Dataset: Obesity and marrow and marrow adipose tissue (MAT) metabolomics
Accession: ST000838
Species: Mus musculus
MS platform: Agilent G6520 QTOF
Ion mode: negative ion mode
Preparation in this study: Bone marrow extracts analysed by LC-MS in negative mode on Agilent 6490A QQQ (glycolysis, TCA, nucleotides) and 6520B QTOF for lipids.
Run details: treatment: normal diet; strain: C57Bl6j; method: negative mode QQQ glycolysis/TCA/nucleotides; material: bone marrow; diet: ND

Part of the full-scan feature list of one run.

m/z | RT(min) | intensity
358.227 | 3.10 | 3.6e3
377.088 | 3.12 | 2.4e3
614.297 | 3.12 | 1.6e3
403.202 | 3.12 | 1.5e3
237.080 | 3.12 | 1.3e3
172.994 | 3.14 | 4.7e3
571.273 | 3.14 | 4.7e3
241.075 | 3.14 | 4.1e3
630.389 | 3.14 | 2.5e3
395.203 | 3.14 | 2.1e3
573.288 | 3.14 | 2.1e3
353.193 | 3.15 | 3.6e3
371.203 | 3.15 | 3.0e3
315.198 | 3.15 | 2.7e3
239.081 | 3.15 | 2.6e3
166.030 | 3.15 | 2.2e3
397.210 | 3.15 | 1.5e3
235.169 | 3.15 | 1.2e3
207.071 | 3.17 | 3.9e3
247.043 | 3.17 | 3.8e3
339.251 | 3.17 | 3.4e3
88.041 | 3.17 | 3.4e3
128.069 | 3.17 | 2.0e3
277.056 | 3.17 | 1.6e3
285.258 | 3.17 | 1.6e3
211.171 | 3.17 | 1.4e3
226.968 | 3.19 | 3.2e3
547.273 | 3.19 | 2.1e3
114.034 | 3.19 | 1.3e3
373.211 | 3.20 | 2.1e3
195.140 | 3.20 | 1.4e3
245.045 | 3.22 | 2.3e3
244.138 | 3.22 | 2.2e3
515.132 | 3.22 | 1.9e3
469.328 | 3.22 | 1.7e3
274.055 | 3.22 | 1.4e3
228.967 | 3.22 | 1.3e3
411.226 | 3.22 | 1.3e3
216.052 | 3.22 | 1.2e3
275.057 | 3.24 | 3.9e3
